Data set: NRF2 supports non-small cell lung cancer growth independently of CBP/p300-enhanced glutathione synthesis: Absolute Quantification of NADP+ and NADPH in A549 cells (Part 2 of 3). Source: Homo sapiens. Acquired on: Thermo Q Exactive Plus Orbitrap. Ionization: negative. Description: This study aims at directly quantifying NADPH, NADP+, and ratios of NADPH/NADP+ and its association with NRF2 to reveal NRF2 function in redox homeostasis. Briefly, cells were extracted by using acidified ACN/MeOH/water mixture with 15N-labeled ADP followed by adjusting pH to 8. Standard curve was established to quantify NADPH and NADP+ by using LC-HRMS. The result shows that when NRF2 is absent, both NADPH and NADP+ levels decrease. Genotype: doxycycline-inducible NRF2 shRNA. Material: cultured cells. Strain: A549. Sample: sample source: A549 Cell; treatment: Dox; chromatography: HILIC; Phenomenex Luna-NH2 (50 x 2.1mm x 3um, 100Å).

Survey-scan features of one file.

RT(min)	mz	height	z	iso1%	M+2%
0.56	241.093	4.7e5	-	-	-
0.56	831.538	4.7e5	-	-	-
0.56	416.091	4.6e5	-	-	-
0.56	749.534	4.4e5	-	-	-
0.56	577.007	4.2e5	-	-	-
0.56	393.172	4.1e5	-	-	-
0.56	802.517	3.8e5	-	-	-
0.56	347.151	3.8e5	-	-	-
0.56	498.092	3.7e5	-	-	-
0.56	403.021	3.3e5	-	-	-
0.56	137.761	3.2e5	-	-	-
0.56	62.187	2.9e5	-	-	-
0.56	765.011	2.5e5	-	-	-
0.57	533.993	1.6e6	-	-	-
0.57	261.059	1.3e6	-	-	-
0.57	761.013	1.3e6	-	-	-
0.57	445.256	1.2e6	-	-	-
0.57	739.503	1.0e6	-	-	-
0.57	786.113	9.1e5	1	27	-
0.57	70.339	7.9e5	-	-	-
0.57	96.759	7.9e5	-	-	-
0.57	785.016	7.8e5	-	-	-
0.57	621.025	7.4e5	-	-	-
0.57	791.027	6.3e5	-	-	-
0.57	708.032	6.2e5	-	-	-
0.57	772.994	6.1e5	-	-	-
0.57	351.252	5.9e5	-	-	-
0.57	609.261	5.5e5	-	-	-
0.57	781.005	5.0e5	-	-	-
0.57	862.507	4.7e5	-	-	-
0.57	129.006	4.5e5	-	-	-
0.57	143.035	4.3e5	-	-	-
0.57	433.255	4.2e5	-	-	-
0.57	597.008	3.7e5	-	-	-
0.57	691.190	3.5e5	-	-	-
0.57	226.028	3.4e5	-	-	-
0.57	343.063	3.2e5	-	-	-
0.57	483.046	2.9e5	-	-	-
0.57	68.783	2.8e5	-	-	-
0.57	469.057	1.2e6	-	-	-
0.57	310.151	1.1e6	-	-	-
0.57	206.005	7.8e5	-	-	-
0.57	210.008	7.5e5	-	-	-
0.57	305.052	6.0e5	-	-	-
0.57	443.240	3.1e5	-	-	-
0.57	873.031	2.4e5	-	-	-
0.58	288.008	8.9e5	-	-	-
0.58	361.236	8.3e5	-	-	-
0.58	153.017	8.2e5	-	-	-
0.58	403.083	6.7e5	-	-	-
0.58	699.002	5.9e5	-	-	-
0.58	710.026	2.9e5	-	-	-
0.58	593.022	2.0e5	-	-	-
0.58	387.006	1.1e6	-	-	-
0.58	665.250	1.1e6	-	-	-
0.58	349.236	1.0e6	-	-	-
0.58	76.258	1.0e6	-	-	-
0.58	799.048	9.8e5	-	-	-
0.58	865.029	8.6e5	-	-	-
0.58	386.993	8.2e5	-	-	-
0.58	550.998	7.8e5	-	-	-
0.58	297.154	7.7e5	-	-	-
0.58	747.253	7.4e5	-	-	-
0.58	431.240	6.1e5	-	-	-
0.58	592.030	5.9e5	-	-	-
0.58	387.067	5.4e5	-	-	-
0.58	673.030	4.9e5	-	-	-
0.58	513.243	4.8e5	-	-	-
0.58	613.004	4.4e5	-	-	-
0.58	347.021	3.7e5	-	-	-
0.58	784.976	2.9e5	-	-	-
0.58	237.036	2.8e5	-	-	-
0.59	822.008	1.9e6	-	-	-
0.59	444.085	1.4e6	-	-	-
0.59	628.023	6.0e5	-	-	-
0.59	718.048	4.5e5	-	-	-
0.59	622.081	4.5e5	-	-	-
0.59	145.051	4.5e5	-	-	-
0.59	386.986	4.4e5	-	-	-
0.59	873.985	4.2e5	-	-	-
0.59	839.045	3.3e5	-	-	-
0.59	71.031	3.0e5	-	-	-
0.59	238.093	2.2e5	-	-	-
0.59	85.595	1.7e5	-	-	-
0.59	212.065	1.3e6	-	-	-
0.59	362.081	1.1e6	-	-	-
0.59	581.231	7.5e5	1	39	-
0.59	161.046	7.1e5	-	-	-
0.59	780.505	6.7e5	-	-	-
0.59	888.991	6.7e5	-	-	-
0.59	294.069	6.7e5	-	-	-
0.59	778.994	6.1e5	-	-	-
0.59	741.006	5.6e5	-	-	-
0.59	608.091	5.1e5	-	-	-
0.59	323.096	5.1e5	-	-	-
0.59	569.230	3.7e5	-	-	-
0.59	64.808	2.1e5	-	-	-
0.60	499.227	1.6e6	-	-	-
0.60	510.026	1.5e6	-	-	-
0.60	616.498	1.2e6	-	-	-
0.60	709.023	1.2e6	-	-	-
0.60	458.076	9.6e5	-	-	-
0.60	709.980	9.3e5	2	52	-
0.60	663.234	4.8e5	-	-	-
0.60	540.080	4.7e5	-	-	-
0.60	284.223	4.4e5	-	-	-
0.60	690.095	4.2e5	-	-	-
0.60	609.489	3.8e5	-	-	-
0.60	724.012	2.9e5	-	-	-
0.60	872.540	2.5e5	-	-	-
0.60	575.997	1.5e6	-	-	-
0.60	280.078	1.0e6	-	-	-
0.60	405.224	8.9e5	-	-	-
0.60	703.013	7.4e5	-	-	-
0.60	487.226	7.2e5	-	-	-
0.60	376.072	6.3e5	-	-	-
0.60	251.202	6.0e5	-	-	-
0.60	61.340	5.6e5	-	-	-
0.60	485.211	5.2e5	-	-	-
0.60	650.492	3.7e5	-	-	-
0.60	447.036	2.8e5	-	-	-
0.60	651.234	2.8e5	-	-	-
0.60	661.971	2.6e5	-	-	-
0.60	319.039	1.9e5	-	-	-
0.61	321.205	1.1e6	-	-	-
0.61	526.087	1.0e6	-	-	-
0.61	449.151	1.0e6	1	25	-
0.61	637.218	7.1e5	-	-	-
0.61	403.208	4.7e5	-	-	-
0.61	802.516	4.2e5	-	-	-
0.61	635.993	4.0e5	-	-	-
0.61	296.136	3.8e5	-	-	-
0.61	322.084	3.2e5	-	-	-
0.61	401.130	6.7e5	-	-	-
0.61	553.989	4.1e5	-	-	-
0.61	142.996	3.1e5	-	-	-
0.62	555.215	1.1e6	-	-	-
0.62	225.062	6.3e5	-	-	-
0.62	770.082	5.0e5	-	-	-
0.62	122.023	4.0e5	-	-	-
0.62	341.109	4.0e5	-	-	-
0.62	628.477	3.1e5	-	-	-
0.62	410.081	1.9e6	-	-	-
0.62	328.078	1.5e6	-	-	-
0.62	492.084	1.4e6	-	-	-
0.62	606.076	1.3e6	1	24	-
0.62	307.189	1.2e6	-	-	-
0.62	141.004	9.4e5	-	-	-
0.62	574.087	8.8e5	1	29	-
0.62	656.091	6.6e5	-	-	-
0.62	688.078	6.4e5	-	-	-
0.62	443.073	5.5e5	-	-	-
0.62	691.493	5.3e5	-	-	-
0.62	295.189	5.1e5	-	-	-
0.62	719.222	4.3e5	-	-	-
0.62	389.193	3.7e5	-	-	-
0.62	269.213	3.7e5	-	-	-
0.62	838.001	2.7e5	-	-	-
0.62	294.120	2.6e5	-	-	-
0.62	851.026	2.2e5	-	-	-
0.63	230.047	1.7e6	-	-	-
0.63	524.072	1.5e6	-	-	-
0.63	148.044	1.5e6	-	-	-
0.63	223.035	7.6e5	-	-	-
0.63	141.054	3.7e5	-	-	-
0.63	367.089	2.8e5	-	-	-
0.63	140.963	2.5e5	-	-	-
0.63	360.066	1.9e6	-	-	-
0.63	65.015	1.7e6	-	-	-
0.63	256.192	1.4e6	1	18	-
0.63	476.056	1.0e6	-	-	-
0.63	668.979	8.7e5	-	-	-
0.63	338.195	6.6e5	-	-	-
0.63	222.062	5.3e5	-	-	-
0.63	144.025	5.0e5	-	-	-
0.63	704.076	5.0e5	-	-	-
0.63	534.495	4.9e5	-	-	-
0.63	873.986	3.7e5	-	-	-
0.63	568.979	3.6e5	-	-	-
0.63	558.059	3.3e5	-	-	-
0.63	786.078	2.8e5	-	-	-
0.63	683.011	2.2e5	-	-	-
0.64	213.186	1.9e6	1	16	-
0.64	294.057	1.8e6	-	-	-
0.64	458.063	1.8e6	1	20	-
0.64	580.059	1.6e6	1	21	-
0.64	376.061	1.6e6	-	-	-
0.64	428.023	1.5e6	-	-	-
0.64	203.083	1.5e6	-	-	-
0.64	440.998	1.1e6	-	-	-
0.64	540.067	1.1e6	1	19	-
0.64	285.086	9.7e5	-	-	-
0.64	263.129	8.9e5	-	-	-
0.64	622.070	7.6e5	-	-	-
0.64	744.068	7.0e5	-	-	-
0.64	394.053	6.9e5	-	-	-
0.64	312.050	6.7e5	-	-	-
0.64	79.452	4.9e5	-	-	-
0.64	680.958	3.8e5	-	-	-
0.64	653.988	3.1e5	-	-	-
